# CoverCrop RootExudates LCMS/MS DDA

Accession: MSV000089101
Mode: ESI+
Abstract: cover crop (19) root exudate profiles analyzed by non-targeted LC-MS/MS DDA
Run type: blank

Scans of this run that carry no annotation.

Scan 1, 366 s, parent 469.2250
| m/z | rel. int. |
|---|---|
| 89.070 | 11 |
| 121.065 | 12 |
| 123.046 | 17 |
| 129.102 | 12 |
| 133.069 | 25 |
| 170.150 | 20 |
| 192.102 | 13 |
| 256.938 | 13 |
| 265.107 | 32 |
| 275.132 | 14 |
| 306.167 | 13 |
| 340.022 | 13 |
| 363.705 | 14 |
| 388.192 | 21 |
| 397.221 | 18 |
| 409.206 | 21 |
| 411.205 | 15 |
| 429.242 | 32 |
| 435.194 | 17 |
| 451.124 | 18 |
| 452.219 | 15 |
| 469.223 | 100 |

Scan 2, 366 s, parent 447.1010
| m/z | rel. int. |
|---|---|
| 80.060 | 4 |
| 99.088 | 1 |
| 122.075 | 2 |
| 149.024 | 9 |
| 159.092 | 2 |
| 173.146 | 3 |
| 189.051 | 2 |
| 193.052 | 21 |
| 197.049 | 2 |
| 201.082 | 2 |
| 207.071 | 5 |
| 237.074 | 3 |
| 251.072 | 2 |
| 251.094 | 100 |
| 252.100 | 15 |
| 265.103 | 3 |
| 265.113 | 4 |
| 327.130 | 2 |
| 361.101 | 2 |
| 372.219 | 2 |
| 375.243 | 7 |
| 389.092 | 2 |

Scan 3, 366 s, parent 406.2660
| m/z | rel. int. |
|---|---|
| 145.105 | 23 |
| 155.096 | 23 |
| 169.039 | 23 |
| 187.110 | 27 |
| 189.053 | 22 |
| 191.072 | 34 |
| 191.145 | 17 |
| 193.050 | 46 |
| 193.061 | 21 |
| 207.064 | 29 |
| 220.179 | 31 |
| 229.067 | 71 |
| 237.149 | 17 |
| 259.163 | 19 |
| 304.240 | 23 |
| 307.130 | 25 |
| 307.864 | 19 |
| 340.297 | 17 |
| 347.139 | 20 |
| 363.197 | 23 |
| 389.161 | 19 |
| 389.233 | 100 |

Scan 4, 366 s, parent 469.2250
| m/z | rel. int. |
|---|---|
| 113.056 | 59 |
| 113.061 | 48 |
| 118.058 | 56 |
| 128.064 | 77 |
| 170.125 | 100 |
| 179.079 | 41 |
| 196.146 | 67 |
| 209.999 | 55 |
| 221.110 | 44 |
| 234.058 | 53 |
| 247.101 | 58 |
| 256.150 | 42 |
| 263.091 | 52 |
| 331.095 | 61 |
| 341.116 | 41 |
| 362.086 | 64 |
| 362.225 | 64 |
| 374.186 | 56 |
| 381.235 | 56 |
| 382.201 | 56 |
| 391.262 | 42 |
| 423.196 | 42 |

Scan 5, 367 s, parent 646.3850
| m/z | rel. int. |
|---|---|
| 89.061 | 7 |
| 133.094 | 7 |
| 215.130 | 100 |
| 216.134 | 5 |
| 216.150 | 14 |
| 259.156 | 21 |
| 259.169 | 7 |
| 303.176 | 16 |
| 303.187 | 9 |
| 347.200 | 7 |
| 347.216 | 15 |
| 359.985 | 7 |
| 391.230 | 27 |
| 393.254 | 7 |
| 435.261 | 9 |
| 481.184 | 6 |
| 513.190 | 6 |
| 549.030 | 6 |
| 567.342 | 13 |
| 609.163 | 6 |
| 611.352 | 20 |
| 646.384 | 17 |

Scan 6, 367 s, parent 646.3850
| m/z | rel. int. |
|---|---|
| 133.090 | 13 |
| 177.107 | 7 |
| 177.114 | 8 |
| 178.113 | 9 |
| 215.130 | 100 |
| 260.160 | 10 |
| 303.182 | 7 |
| 329.207 | 8 |
| 347.220 | 13 |
| 391.246 | 15 |
| 421.116 | 8 |
| 435.254 | 11 |
| 479.282 | 11 |
| 496.109 | 9 |
| 531.174 | 7 |
| 535.343 | 8 |
| 553.756 | 9 |
| 564.240 | 8 |
| 565.186 | 7 |
| 586.105 | 9 |
| 611.363 | 7 |
| 646.390 | 23 |

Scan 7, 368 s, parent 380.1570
| m/z | rel. int. |
|---|---|
| 95.059 | 10 |
| 105.071 | 10 |
| 119.013 | 10 |
| 125.097 | 13 |
| 149.022 | 11 |
| 149.092 | 11 |
| 151.074 | 10 |
| 157.047 | 10 |
| 157.055 | 12 |
| 207.069 | 26 |
| 219.146 | 11 |
| 241.135 | 10 |
| 245.105 | 37 |
| 246.112 | 100 |
| 247.118 | 29 |
| 253.194 | 17 |
| 265.281 | 16 |
| 298.153 | 9 |
| 299.099 | 9 |
| 339.181 | 9 |
| 352.196 | 15 |
| 380.151 | 15 |

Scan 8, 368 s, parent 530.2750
| m/z | rel. int. |
|---|---|
| 101.066 | 57 |
| 112.112 | 57 |
| 144.092 | 57 |
| 207.067 | 56 |
| 242.142 | 84 |
| 255.050 | 72 |
| 298.962 | 57 |
| 477.156 | 53 |
| 477.963 | 100 |
| 513.151 | 96 |
| 514.296 | 59 |

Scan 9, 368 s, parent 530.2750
| m/z | rel. int. |
|---|---|
| 133.092 | 100 |
| 306.025 | 76 |
| 325.160 | 87 |
| 363.204 | 100 |
| 387.129 | 94 |

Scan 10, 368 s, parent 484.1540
| m/z | rel. int. |
|---|---|
| 100.113 | 7 |
| 229.141 | 11 |
| 244.137 | 8 |
| 249.196 | 7 |
| 265.220 | 14 |
| 265.249 | 8 |
| 266.213 | 100 |
| 283.240 | 55 |
| 284.226 | 44 |
| 284.244 | 19 |
| 285.226 | 11 |
| 293.156 | 9 |
| 300.260 | 8 |
| 301.255 | 14 |
| 352.859 | 9 |
| 420.158 | 8 |
| 423.234 | 20 |
| 439.222 | 11 |
| 439.244 | 11 |
| 449.380 | 10 |
| 466.368 | 12 |
| 467.263 | 12 |

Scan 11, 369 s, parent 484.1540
| m/z | rel. int. |
|---|---|
| 166.126 | 19 |
| 192.944 | 9 |
| 229.049 | 9 |
| 242.190 | 11 |
| 265.229 | 35 |
| 266.212 | 100 |
| 276.062 | 18 |
| 283.238 | 20 |
| 283.250 | 35 |
| 284.226 | 53 |
| 301.246 | 10 |
| 301.255 | 13 |
| 349.125 | 18 |
| 369.192 | 10 |
| 381.697 | 11 |
| 386.200 | 10 |
| 411.202 | 13 |
| 423.235 | 24 |
| 439.237 | 18 |
| 467.238 | 22 |
| 467.286 | 18 |
| 467.342 | 13 |

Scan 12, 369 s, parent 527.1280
| m/z | rel. int. |
|---|---|
| 112.119 | 16 |
| 133.096 | 15 |
| 149.024 | 54 |
| 157.057 | 19 |
| 177.123 | 29 |
| 240.095 | 17 |
| 251.093 | 100 |
| 252.098 | 45 |
| 281.099 | 15 |
| 295.120 | 44 |
| 298.108 | 14 |
| 303.106 | 18 |
| 305.103 | 32 |
| 317.096 | 19 |
| 321.098 | 28 |
| 347.159 | 47 |
| 361.208 | 25 |
| 393.225 | 17 |
| 430.297 | 28 |
| 454.258 | 15 |
| 465.253 | 37 |
| 468.255 | 28 |

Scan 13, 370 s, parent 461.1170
| m/z | rel. int. |
|---|---|
| 149.023 | 17 |
| 189.058 | 5 |
| 207.066 | 34 |
| 208.071 | 4 |
| 215.092 | 18 |
| 215.103 | 8 |
| 229.044 | 4 |
| 229.055 | 5 |
| 237.077 | 20 |
| 237.086 | 6 |
| 247.057 | 60 |
| 247.067 | 38 |
| 248.054 | 3 |
| 248.064 | 9 |
| 255.083 | 7 |
| 265.107 | 100 |
| 266.119 | 7 |
| 287.089 | 17 |
| 288.096 | 5 |
| 403.107 | 6 |
| 409.053 | 5 |
| 417.963 | 2 |

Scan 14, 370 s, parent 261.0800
| m/z | rel. int. |
|---|---|
| 84.965 | 41 |
| 91.056 | 43 |
| 105.068 | 48 |
| 110.061 | 36 |
| 120.055 | 24 |
| 130.030 | 26 |
| 132.080 | 26 |
| 135.075 | 26 |
| 146.061 | 43 |
| 153.038 | 35 |
| 156.085 | 26 |
| 159.120 | 26 |
| 172.012 | 27 |
| 173.051 | 26 |
| 180.110 | 26 |
| 185.053 | 57 |
| 201.128 | 30 |
| 202.060 | 35 |
| 215.111 | 49 |
| 219.120 | 100 |
| 236.157 | 41 |
| 247.137 | 68 |

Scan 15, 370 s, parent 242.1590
| m/z | rel. int. |
|---|---|
| 97.997 | 2 |
| 128.074 | 1 |
| 145.089 | 2 |
| 171.102 | 5 |
| 171.111 | 2 |
| 184.109 | 2 |
| 184.117 | 1 |
| 185.120 | 6 |
| 186.140 | 1 |
| 198.121 | 6 |
| 198.133 | 10 |
| 199.138 | 15 |
| 200.124 | 2 |
| 200.146 | 9 |
| 212.143 | 8 |
| 212.155 | 3 |
| 213.154 | 100 |
| 214.149 | 4 |
| 214.159 | 8 |
| 224.147 | 2 |
| 226.159 | 2 |
| 227.168 | 18 |

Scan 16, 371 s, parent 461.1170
| m/z | rel. int. |
|---|---|
| 149.025 | 13 |
| 150.028 | 1 |
| 157.049 | 3 |
| 189.054 | 2 |
| 189.064 | 2 |
| 197.041 | 3 |
| 207.067 | 24 |
| 208.065 | 3 |
| 208.076 | 2 |
| 215.093 | 11 |
| 237.076 | 8 |
| 238.078 | 2 |
| 247.059 | 46 |
| 248.061 | 2 |
| 265.108 | 100 |
| 266.110 | 10 |
| 266.122 | 2 |
| 287.090 | 12 |
| 288.089 | 1 |

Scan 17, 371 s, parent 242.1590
| m/z | rel. int. |
|---|---|
| 120.054 | 3 |
| 148.061 | 4 |
| 171.106 | 17 |
| 172.117 | 6 |
| 184.111 | 4 |
| 185.122 | 6 |
| 186.124 | 2 |
| 195.099 | 3 |
| 196.125 | 3 |
| 198.130 | 11 |
| 199.131 | 10 |
| 199.142 | 12 |
| 200.150 | 5 |
| 212.145 | 17 |
| 212.154 | 5 |
| 213.153 | 100 |
| 214.159 | 13 |
| 224.141 | 5 |
| 224.153 | 4 |
| 227.166 | 21 |
| 227.178 | 7 |
| 228.171 | 4 |

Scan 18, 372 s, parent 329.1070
| m/z | rel. int. |
|---|---|
| 114.101 | 33 |
| 119.087 | 43 |
| 121.028 | 27 |
| 121.074 | 28 |
| 130.128 | 45 |
| 138.103 | 38 |
| 141.092 | 27 |
| 157.904 | 34 |
| 161.134 | 54 |
| 171.067 | 100 |
| 185.077 | 26 |
| 207.069 | 40 |
| 215.071 | 38 |
| 225.134 | 84 |
| 229.993 | 30 |
| 230.042 | 31 |
| 231.100 | 31 |
| 266.159 | 44 |
| 270.138 | 37 |
| 301.091 | 42 |
| 311.178 | 38 |
| 329.107 | 28 |

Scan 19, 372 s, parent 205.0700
| m/z | rel. int. |
|---|---|
| 91.053 | 4 |
| 107.075 | 3 |
| 116.066 | 4 |
| 117.052 | 3 |
| 120.081 | 3 |
| 120.092 | 4 |
| 127.052 | 13 |
| 127.060 | 7 |
| 128.067 | 10 |
| 131.085 | 4 |
| 164.061 | 9 |
| 165.019 | 3 |
| 165.072 | 8 |
| 178.078 | 13 |
| 178.087 | 6 |
| 189.074 | 21 |
| 190.079 | 79 |
| 191.089 | 8 |
| 200.228 | 5 |
| 202.077 | 14 |
| 202.086 | 11 |
| 203.087 | 100 |

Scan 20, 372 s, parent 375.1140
| m/z | rel. int. |
|---|---|
| 69.036 | 10 |
| 69.040 | 5 |
| 79.056 | 6 |
| 83.052 | 5 |
| 85.031 | 13 |
| 91.055 | 100 |
| 95.098 | 7 |
| 105.035 | 12 |
| 107.051 | 47 |
| 111.044 | 8 |
| 127.039 | 4 |
| 129.054 | 36 |
| 129.061 | 8 |
| 139.009 | 5 |
| 147.064 | 25 |
| 197.041 | 39 |
| 197.053 | 5 |
| 198.050 | 8 |
| 199.118 | 7 |
| 230.194 | 6 |
| 330.077 | 9 |
| 358.225 | 5 |

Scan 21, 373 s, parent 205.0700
| m/z | rel. int. |
|---|---|
| 91.053 | 12 |
| 107.082 | 6 |
| 111.983 | 6 |
| 120.084 | 7 |
| 121.038 | 8 |
| 122.106 | 7 |
| 122.981 | 7 |
| 127.053 | 13 |
| 127.061 | 40 |
| 148.096 | 7 |
| 149.027 | 9 |
| 164.062 | 13 |
| 165.072 | 12 |
| 166.081 | 11 |
| 178.077 | 17 |
| 178.086 | 10 |
| 189.063 | 10 |
| 189.072 | 30 |
| 190.079 | 75 |
| 202.081 | 28 |
| 202.091 | 7 |
| 203.084 | 100 |

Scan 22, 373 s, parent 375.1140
| m/z | rel. int. |
|---|---|
| 65.036 | 4 |
| 69.029 | 5 |
| 69.034 | 14 |
| 81.032 | 4 |
| 83.046 | 4 |
| 85.027 | 4 |
| 85.033 | 5 |
| 91.055 | 100 |
| 91.062 | 17 |
| 105.035 | 7 |
| 105.039 | 4 |
| 107.048 | 19 |
| 107.054 | 17 |
| 111.045 | 6 |
| 114.098 | 4 |
| 129.054 | 9 |
| 129.062 | 9 |
| 147.067 | 28 |
| 197.034 | 8 |
| 197.047 | 38 |
| 272.229 | 4 |
| 357.163 | 7 |

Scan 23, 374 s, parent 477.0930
| m/z | rel. int. |
|---|---|
| 109.073 | 22 |
| 112.119 | 16 |
| 115.965 | 15 |
| 138.139 | 21 |
| 207.068 | 27 |
| 224.254 | 29 |
| 229.050 | 100 |
| 245.156 | 15 |
| 265.104 | 17 |
| 268.105 | 25 |
| 272.045 | 18 |
| 272.139 | 23 |
| 293.229 | 29 |
| 311.167 | 15 |
| 348.298 | 18 |
| 359.742 | 20 |
| 394.806 | 15 |
| 396.357 | 18 |
| 397.316 | 26 |
| 398.731 | 18 |
| 401.308 | 22 |
| 402.235 | 15 |

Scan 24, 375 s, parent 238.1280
| m/z | rel. int. |
|---|---|
| 180.081 | 100 |
| 181.088 | 20 |
| 194.100 | 7 |
| 195.111 | 8 |
| 222.125 | 9 |
| 223.137 | 60 |

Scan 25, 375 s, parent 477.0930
| m/z | rel. int. |
|---|---|
| 149.025 | 100 |
| 187.144 | 49 |
| 207.082 | 52 |
| 214.121 | 52 |
| 215.052 | 45 |
| 216.102 | 43 |
| 220.104 | 51 |
| 228.183 | 73 |
| 229.050 | 78 |
| 229.061 | 73 |
| 239.118 | 87 |
| 264.174 | 39 |
| 265.104 | 80 |
| 295.780 | 49 |
| 312.124 | 47 |
| 350.152 | 40 |
| 356.274 | 51 |
| 381.238 | 45 |
| 446.257 | 52 |
| 446.368 | 48 |
| 460.207 | 40 |
| 470.053 | 88 |

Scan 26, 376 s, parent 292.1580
| m/z | rel. int. |
|---|---|
| 67.055 | 39 |
| 95.046 | 74 |
| 107.053 | 46 |
| 107.086 | 62 |
| 123.074 | 55 |
| 143.091 | 41 |
| 145.944 | 38 |
| 149.104 | 52 |
| 151.122 | 74 |
| 160.078 | 46 |
| 162.113 | 60 |
| 181.084 | 38 |
| 183.080 | 39 |
| 189.125 | 41 |
| 200.142 | 55 |
| 210.135 | 100 |
| 218.185 | 44 |
| 221.123 | 44 |
| 247.139 | 55 |
| 270.161 | 49 |
| 274.250 | 44 |
| 277.106 | 44 |

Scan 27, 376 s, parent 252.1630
| m/z | rel. int. |
|---|---|
| 55.054 | 4 |
| 67.059 | 4 |
| 79.055 | 39 |
| 81.069 | 8 |
| 82.066 | 6 |
| 83.086 | 18 |
| 91.060 | 7 |
| 97.101 | 9 |
| 98.098 | 6 |
| 100.113 | 10 |
| 107.087 | 34 |
| 124.113 | 100 |
| 125.096 | 11 |
| 135.085 | 7 |
| 142.125 | 9 |
| 152.102 | 6 |
| 152.112 | 12 |
| 182.098 | 5 |
| 209.125 | 9 |
| 222.128 | 11 |
| 223.133 | 5 |
| 237.150 | 9 |

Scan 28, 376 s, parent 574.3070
| m/z | rel. int. |
|---|---|
| 166.093 | 100 |
| 194.166 | 38 |
| 214.108 | 43 |
| 229.047 | 51 |
| 270.106 | 48 |
| 283.124 | 39 |
| 292.199 | 55 |
| 318.125 | 74 |
| 330.144 | 47 |
| 347.203 | 62 |
| 360.126 | 61 |
| 389.682 | 39 |
| 442.222 | 47 |
| 449.191 | 38 |
| 477.099 | 40 |
| 491.166 | 77 |
| 494.773 | 69 |
| 494.889 | 71 |
| 497.256 | 39 |
| 528.714 | 49 |
| 533.258 | 43 |
| 557.262 | 47 |

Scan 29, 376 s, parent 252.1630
| m/z | rel. int. |
|---|---|
| 77.038 | 8 |
| 79.054 | 41 |
| 79.061 | 10 |
| 81.071 | 7 |
| 82.068 | 6 |
| 83.086 | 30 |
| 97.103 | 15 |
| 98.098 | 5 |
| 100.114 | 16 |
| 107.087 | 35 |
| 124.112 | 100 |
| 125.099 | 16 |
| 125.119 | 9 |
| 142.120 | 6 |
| 152.108 | 34 |
| 182.096 | 10 |
| 196.110 | 5 |
| 208.110 | 8 |
| 210.130 | 6 |
| 222.126 | 5 |
| 223.138 | 13 |
| 237.157 | 5 |

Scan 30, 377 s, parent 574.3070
| m/z | rel. int. |
|---|---|
| 149.027 | 33 |
| 207.068 | 100 |
| 215.127 | 47 |
| 296.122 | 42 |
| 297.120 | 44 |
| 305.222 | 39 |
| 338.127 | 38 |
| 339.130 | 39 |
| 344.656 | 38 |
| 361.158 | 33 |
| 372.750 | 53 |
| 397.135 | 32 |
| 404.256 | 29 |
| 443.732 | 35 |
| 453.325 | 32 |
| 456.150 | 31 |
| 459.294 | 29 |
| 461.201 | 29 |
| 476.199 | 41 |
| 495.235 | 47 |
| 498.493 | 52 |
| 547.902 | 38 |

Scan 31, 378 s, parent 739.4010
| m/z | rel. int. |
|---|---|
| 173.136 | 3 |
| 209.125 | 4 |
| 226.160 | 4 |
| 238.077 | 2 |
| 303.169 | 3 |
| 317.083 | 4 |
| 329.183 | 3 |
| 337.215 | 5 |
| 382.216 | 3 |
| 404.134 | 2 |
| 437.162 | 2 |
| 440.877 | 2 |
| 456.112 | 3 |
| 465.124 | 4 |
| 514.170 | 2 |
| 521.348 | 4 |
| 561.969 | 2 |
| 575.368 | 5 |
| 622.698 | 4 |
| 705.285 | 2 |
| 723.590 | 4 |
| 739.410 | 100 |

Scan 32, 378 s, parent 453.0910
| m/z | rel. int. |
|---|---|
| 99.041 | 2 |
| 115.063 | 3 |
| 149.023 | 52 |
| 161.069 | 2 |
| 189.048 | 2 |
| 189.060 | 4 |
| 207.067 | 39 |
| 208.070 | 3 |
| 209.123 | 1 |
| 229.047 | 3 |
| 247.060 | 40 |
| 248.056 | 3 |
| 265.108 | 40 |
| 266.111 | 5 |
| 280.167 | 1 |
| 287.091 | 5 |
| 288.100 | 2 |
| 305.100 | 100 |
| 306.105 | 12 |
| 324.100 | 1 |
| 395.073 | 1 |
| 453.093 | 3 |

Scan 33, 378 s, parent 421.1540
| m/z | rel. int. |
|---|---|
| 87.044 | 7 |
| 149.024 | 60 |
| 156.076 | 7 |
| 157.051 | 13 |
| 157.085 | 76 |
| 180.105 | 6 |
| 189.011 | 4 |
| 189.051 | 10 |
| 189.060 | 9 |
| 207.061 | 18 |
| 207.069 | 16 |
| 208.065 | 5 |
| 215.096 | 19 |
| 233.122 | 4 |
| 247.097 | 5 |
| 256.153 | 8 |
| 265.105 | 22 |
| 273.170 | 22 |
| 305.098 | 100 |
| 306.111 | 19 |
| 363.149 | 5 |
| 403.270 | 6 |

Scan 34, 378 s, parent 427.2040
| m/z | rel. int. |
|---|---|
| 139.052 | 11 |
| 142.124 | 100 |
| 155.101 | 10 |
| 160.137 | 9 |
| 171.105 | 12 |
| 207.071 | 14 |
| 207.145 | 14 |
| 224.214 | 9 |
| 227.060 | 8 |
| 229.042 | 18 |
| 229.137 | 9 |
| 230.230 | 18 |
| 242.213 | 53 |
| 305.077 | 11 |
| 314.228 | 19 |
| 314.241 | 24 |
| 364.093 | 9 |
| 369.192 | 8 |
| 381.241 | 7 |
| 394.313 | 14 |
| 410.339 | 17 |
| 427.201 | 31 |

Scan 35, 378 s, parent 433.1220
| m/z | rel. int. |
|---|---|
| 149.022 | 16 |
| 159.018 | 15 |
| 159.119 | 14 |
| 189.047 | 10 |
| 189.062 | 11 |
| 207.066 | 32 |
| 208.068 | 8 |
| 209.078 | 8 |
| 215.077 | 8 |
| 247.052 | 9 |
| 260.083 | 9 |
| 261.119 | 12 |
| 265.108 | 100 |
| 266.116 | 17 |
| 283.047 | 7 |
| 287.174 | 9 |
| 315.149 | 8 |
| 333.241 | 8 |
| 348.172 | 16 |
| 358.112 | 9 |
| 376.227 | 15 |
| 416.222 | 12 |

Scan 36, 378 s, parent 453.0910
| m/z | rel. int. |
|---|---|
| 149.024 | 53 |
| 150.035 | 2 |
| 189.053 | 2 |
| 207.067 | 39 |
| 208.064 | 2 |
| 208.073 | 2 |
| 229.048 | 4 |
| 247.059 | 33 |
| 248.060 | 3 |
| 248.073 | 1 |
| 265.107 | 43 |
| 266.107 | 4 |
| 268.260 | 1 |
| 273.156 | 1 |
| 287.091 | 8 |
| 287.104 | 2 |
| 299.098 | 2 |
| 305.100 | 100 |
| 306.099 | 6 |
| 306.110 | 9 |
| 311.059 | 1 |
| 313.158 | 2 |

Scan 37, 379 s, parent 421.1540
| m/z | rel. int. |
|---|---|
| 87.046 | 10 |
| 149.023 | 100 |
| 157.050 | 22 |
| 157.085 | 75 |
| 161.103 | 11 |
| 168.144 | 16 |
| 189.053 | 24 |
| 189.066 | 14 |
| 207.063 | 54 |
| 207.071 | 56 |
| 208.078 | 13 |
| 215.088 | 10 |
| 215.098 | 30 |
| 265.107 | 29 |
| 295.166 | 15 |
| 302.290 | 18 |
| 305.101 | 74 |
| 305.114 | 22 |
| 306.108 | 21 |
| 375.213 | 13 |
| 375.226 | 15 |
| 380.180 | 11 |

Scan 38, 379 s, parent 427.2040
| m/z | rel. int. |
|---|---|
| 60.042 | 5 |
| 95.082 | 6 |
| 112.113 | 7 |
| 142.126 | 100 |
| 144.083 | 11 |
| 149.137 | 11 |
| 155.107 | 6 |
| 179.110 | 13 |
| 183.093 | 11 |
| 219.097 | 6 |
| 227.038 | 7 |
| 229.048 | 6 |
| 242.211 | 18 |
| 242.225 | 11 |
| 305.186 | 7 |
| 314.226 | 13 |
| 314.243 | 24 |
| 314.259 | 17 |
| 337.214 | 7 |
| 383.168 | 6 |
| 392.221 | 7 |
| 413.249 | 6 |

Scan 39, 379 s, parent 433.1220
| m/z | rel. int. |
|---|---|
| 121.031 | 36 |
| 155.092 | 30 |
| 164.035 | 26 |
| 180.115 | 34 |
| 207.062 | 55 |
| 213.115 | 33 |
| 219.106 | 28 |
| 223.148 | 74 |
| 265.101 | 100 |
| 265.123 | 82 |
| 266.115 | 39 |
| 269.189 | 26 |
| 290.164 | 28 |
| 292.165 | 37 |
| 292.741 | 27 |
| 322.113 | 30 |
| 333.144 | 43 |
| 352.157 | 65 |
| 362.333 | 53 |
| 389.357 | 60 |
| 390.190 | 29 |
| 391.232 | 51 |

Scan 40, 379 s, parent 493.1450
| m/z | rel. int. |
|---|---|
| 149.024 | 4 |
| 189.054 | 3 |
| 207.066 | 12 |
| 208.072 | 1 |
| 229.068 | 9 |
| 265.107 | 100 |
| 266.111 | 10 |
| 269.103 | 1 |

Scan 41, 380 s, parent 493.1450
| m/z | rel. int. |
|---|---|
| 149.023 | 3 |
| 189.055 | 3 |
| 207.066 | 16 |
| 229.070 | 12 |
| 265.108 | 100 |
| 266.112 | 10 |
| 269.102 | 1 |

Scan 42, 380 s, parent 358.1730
| m/z | rel. int. |
|---|---|
| 121.029 | 100 |
| 121.065 | 11 |
| 123.041 | 6 |
| 135.083 | 72 |
| 147.050 | 6 |
| 165.055 | 21 |
| 171.077 | 8 |
| 171.086 | 9 |
| 173.097 | 14 |
| 173.108 | 8 |
| 182.083 | 12 |
| 187.113 | 18 |
| 197.093 | 8 |
| 213.092 | 66 |
| 215.106 | 24 |
| 217.093 | 14 |
| 230.120 | 21 |
| 231.103 | 9 |
| 241.087 | 32 |
| 242.095 | 9 |
| 259.096 | 55 |
| 260.099 | 6 |

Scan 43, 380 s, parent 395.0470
| m/z | rel. int. |
|---|---|
| 127.020 | 7 |
| 149.024 | 100 |
| 150.028 | 13 |
| 171.006 | 23 |
| 207.063 | 32 |
| 207.073 | 20 |
| 207.083 | 7 |
| 208.066 | 7 |
| 208.083 | 5 |
| 211.052 | 7 |
| 229.050 | 20 |
| 231.121 | 9 |
| 257.133 | 7 |
| 314.240 | 6 |
| 329.029 | 7 |
| 332.255 | 5 |
| 333.236 | 6 |
| 334.210 | 5 |
| 351.314 | 6 |
| 377.187 | 5 |
| 378.288 | 11 |
| 378.310 | 5 |

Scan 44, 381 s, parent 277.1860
| m/z | rel. int. |
|---|---|
| 77.043 | 8 |
| 79.055 | 19 |
| 81.073 | 14 |
| 91.056 | 44 |
| 92.056 | 11 |
| 93.070 | 46 |
| 97.066 | 9 |
| 105.070 | 13 |
| 108.101 | 10 |
| 109.100 | 17 |
| 132.094 | 9 |
| 135.118 | 11 |
| 145.104 | 29 |
| 171.117 | 18 |
| 175.051 | 10 |
| 181.060 | 11 |
| 183.124 | 8 |
| 201.048 | 100 |
| 217.192 | 9 |
| 248.144 | 13 |
| 259.200 | 13 |
| 262.162 | 12 |

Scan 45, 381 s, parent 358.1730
| m/z | rel. int. |
|---|---|
| 121.029 | 100 |
| 121.062 | 7 |
| 123.045 | 9 |
| 135.081 | 51 |
| 147.052 | 7 |
| 165.056 | 20 |
| 171.086 | 6 |
| 173.101 | 19 |
| 182.076 | 6 |
| 182.086 | 8 |
| 187.111 | 32 |
| 187.122 | 13 |
| 213.095 | 68 |
| 214.091 | 9 |
| 215.104 | 14 |
| 215.114 | 9 |
| 217.084 | 16 |
| 230.119 | 7 |
| 230.131 | 7 |
| 241.088 | 37 |
| 259.100 | 48 |
| 260.100 | 9 |

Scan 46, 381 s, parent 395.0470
| m/z | rel. int. |
|---|---|
| 127.018 | 7 |
| 139.070 | 6 |
| 149.022 | 100 |
| 150.022 | 4 |
| 150.032 | 18 |
| 171.005 | 26 |
| 171.013 | 11 |
| 171.069 | 5 |
| 172.004 | 3 |
| 189.055 | 13 |
| 207.069 | 80 |
| 208.070 | 7 |
| 209.075 | 4 |
| 229.049 | 25 |
| 229.065 | 4 |
| 236.174 | 8 |
| 273.091 | 4 |
| 296.223 | 5 |
| 312.991 | 4 |
| 314.210 | 4 |
| 378.219 | 4 |
| 379.284 | 4 |

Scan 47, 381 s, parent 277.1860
| m/z | rel. int. |
|---|---|
| 80.061 | 19 |
| 91.055 | 28 |
| 93.072 | 58 |
| 95.050 | 18 |
| 105.068 | 16 |
| 107.090 | 20 |
| 119.085 | 17 |
| 120.094 | 14 |
| 121.103 | 17 |
| 124.088 | 21 |
| 133.076 | 14 |
| 149.020 | 14 |
| 161.136 | 17 |
| 167.036 | 13 |
| 174.131 | 15 |
| 175.117 | 11 |
| 201.045 | 100 |
| 214.152 | 15 |
| 248.140 | 18 |
| 262.164 | 19 |
| 275.168 | 13 |
| 277.184 | 37 |

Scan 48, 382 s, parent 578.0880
| m/z | rel. int. |
|---|---|
| 149.024 | 57 |
| 150.027 | 4 |
| 204.980 | 2 |
| 207.066 | 100 |
| 208.071 | 10 |
| 226.040 | 2 |
| 297.038 | 3 |
| 309.053 | 3 |
| 352.999 | 14 |
| 354.007 | 2 |
| 355.085 | 20 |
| 356.085 | 4 |
| 411.040 | 73 |
| 412.044 | 11 |
| 413.037 | 2 |
| 429.058 | 2 |
| 462.152 | 1 |
| 559.055 | 4 |
| 560.065 | 1 |

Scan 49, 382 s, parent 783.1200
| m/z | rel. int. |
|---|---|
| 113.098 | 3 |
| 149.024 | 2 |
| 177.118 | 3 |
| 207.060 | 4 |
| 207.074 | 7 |
| 353.008 | 6 |
| 393.030 | 2 |
| 411.042 | 29 |
| 412.176 | 3 |
| 422.284 | 3 |
| 483.291 | 3 |
| 560.181 | 2 |
| 597.085 | 3 |
| 598.088 | 3 |
| 654.289 | 3 |
| 680.552 | 3 |
| 699.422 | 3 |
| 704.369 | 3 |
| 733.775 | 2 |
| 761.351 | 3 |
| 775.333 | 3 |
| 783.125 | 100 |

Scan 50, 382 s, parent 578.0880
| m/z | rel. int. |
|---|---|
| 121.029 | 1 |
| 149.024 | 51 |
| 150.029 | 3 |
| 189.056 | 1 |
| 207.066 | 100 |
| 208.069 | 9 |
| 226.040 | 1 |
| 297.042 | 5 |
| 298.049 | 1 |
| 309.048 | 2 |
| 309.059 | 1 |
| 353.000 | 13 |
| 354.003 | 2 |
| 355.083 | 20 |
| 356.089 | 4 |
| 411.040 | 73 |
| 412.044 | 11 |
| 413.046 | 1 |
| 530.795 | 1 |
| 559.056 | 3 |

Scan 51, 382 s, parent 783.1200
| m/z | rel. int. |
|---|---|
| 204.976 | 2 |
| 207.066 | 17 |
| 208.069 | 2 |
| 352.992 | 3 |
| 411.038 | 17 |
| 411.056 | 5 |
| 412.045 | 3 |
| 461.943 | 3 |
| 555.139 | 2 |
| 559.060 | 7 |
| 597.094 | 3 |
| 597.191 | 2 |
| 597.582 | 4 |
| 597.771 | 3 |
| 618.132 | 2 |
| 619.375 | 2 |
| 735.764 | 2 |
| 748.365 | 2 |
| 749.397 | 2 |
| 761.902 | 4 |
| 762.546 | 3 |
| 783.125 | 100 |

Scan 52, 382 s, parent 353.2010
| m/z | rel. int. |
|---|---|
| 75.024 | 15 |
| 95.084 | 15 |
| 105.071 | 22 |
| 109.105 | 17 |
| 138.070 | 21 |
| 149.026 | 62 |
| 159.081 | 17 |
| 161.136 | 31 |
| 162.112 | 19 |
| 173.102 | 15 |
| 178.091 | 21 |
| 179.054 | 16 |
| 179.106 | 25 |
| 210.114 | 18 |
| 221.125 | 15 |
| 235.171 | 17 |
| 237.140 | 14 |
| 247.169 | 19 |
| 291.192 | 15 |
| 297.042 | 100 |
| 335.205 | 45 |
| 335.229 | 33 |

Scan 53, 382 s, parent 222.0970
| m/z | rel. int. |
|---|---|
| 165.070 | 5 |
| 166.077 | 4 |
| 191.072 | 4 |
| 206.098 | 14 |
| 207.106 | 100 |
| 208.108 | 7 |
| 220.115 | 4 |

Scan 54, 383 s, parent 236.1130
| m/z | rel. int. |
|---|---|
| 206.104 | 6 |
| 220.115 | 16 |
| 221.121 | 100 |
| 222.123 | 13 |

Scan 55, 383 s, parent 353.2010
| m/z | rel. int. |
|---|---|
| 100.113 | 31 |
| 114.056 | 18 |
| 121.111 | 24 |
| 141.100 | 16 |
| 148.086 | 35 |
| 149.024 | 100 |
| 155.004 | 23 |
| 163.130 | 19 |
| 173.074 | 77 |
| 207.072 | 18 |
| 224.130 | 25 |
| 240.962 | 17 |
| 251.171 | 21 |
| 254.868 | 23 |
| 263.173 | 25 |
| 273.119 | 19 |
| 297.037 | 25 |
| 307.200 | 21 |
| 308.135 | 16 |
| 335.147 | 26 |
| 335.211 | 33 |
| 339.253 | 23 |

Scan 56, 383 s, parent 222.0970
| m/z | rel. int. |
|---|---|
| 165.071 | 8 |
| 166.077 | 6 |
| 191.072 | 5 |
| 206.095 | 13 |
| 206.105 | 11 |
| 207.104 | 100 |
| 208.109 | 8 |

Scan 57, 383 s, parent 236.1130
| m/z | rel. int. |
|---|---|
| 165.068 | 4 |
| 206.095 | 6 |
| 220.113 | 16 |
| 220.123 | 6 |
| 221.120 | 100 |
| 222.120 | 6 |
| 222.128 | 7 |
| 234.126 | 4 |

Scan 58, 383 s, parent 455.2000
| m/z | rel. int. |
|---|---|
| 149.023 | 3 |
| 163.049 | 2 |
| 171.101 | 7 |
| 172.116 | 2 |
| 211.095 | 100 |
| 212.096 | 4 |
| 215.058 | 6 |
| 245.140 | 14 |
| 267.122 | 85 |
| 268.131 | 5 |
| 435.073 | 2 |

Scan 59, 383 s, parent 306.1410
| m/z | rel. int. |
|---|---|
| 92.049 | 3 |
| 103.021 | 2 |
| 120.044 | 6 |
| 130.035 | 2 |
| 133.030 | 15 |
| 148.040 | 100 |
| 149.020 | 2 |
| 149.027 | 2 |
| 149.042 | 4 |
| 166.044 | 2 |
| 166.055 | 4 |
| 202.125 | 1 |
| 230.118 | 47 |
| 231.124 | 3 |

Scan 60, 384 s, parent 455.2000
| m/z | rel. int. |
|---|---|
| 125.098 | 2 |
| 135.079 | 2 |
| 171.103 | 15 |
| 211.095 | 94 |
| 212.098 | 8 |
| 227.138 | 4 |
| 245.138 | 11 |
| 245.153 | 3 |
| 267.122 | 100 |
| 268.125 | 9 |
| 335.117 | 2 |

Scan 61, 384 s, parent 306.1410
| m/z | rel. int. |
|---|---|
| 92.050 | 3 |
| 105.037 | 1 |
| 120.041 | 1 |
| 120.046 | 3 |
| 120.054 | 1 |
| 133.029 | 14 |
| 148.040 | 100 |
| 149.026 | 3 |
| 149.042 | 4 |
| 166.049 | 5 |
| 230.118 | 40 |
| 231.122 | 4 |

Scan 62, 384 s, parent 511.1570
| m/z | rel. int. |
|---|---|
| 195.086 | 2 |
| 203.084 | 14 |
| 204.089 | 2 |
| 207.073 | 1 |
| 247.071 | 100 |
| 247.092 | 2 |
| 248.073 | 7 |
| 254.998 | 1 |
| 265.108 | 2 |
| 266.115 | 2 |
| 267.123 | 1 |
| 287.061 | 1 |
| 287.101 | 30 |
| 288.099 | 1 |
| 305.119 | 2 |
| 323.145 | 2 |
| 327.985 | 2 |
| 353.228 | 1 |
| 385.037 | 3 |
| 449.248 | 1 |
| 458.244 | 1 |
| 493.257 | 1 |

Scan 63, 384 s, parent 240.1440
| m/z | rel. int. |
|---|---|
| 82.077 | 10 |
| 115.057 | 12 |
| 127.063 | 12 |
| 157.096 | 22 |
| 159.019 | 26 |
| 167.083 | 16 |
| 170.093 | 10 |
| 171.101 | 17 |
| 182.101 | 34 |
| 195.107 | 24 |
| 196.112 | 50 |
| 197.129 | 19 |
| 198.127 | 17 |
| 199.135 | 12 |
| 210.123 | 18 |
| 210.132 | 67 |
| 210.149 | 14 |
| 211.135 | 47 |
| 224.142 | 30 |
| 224.153 | 37 |
| 225.152 | 100 |
| 226.156 | 17 |
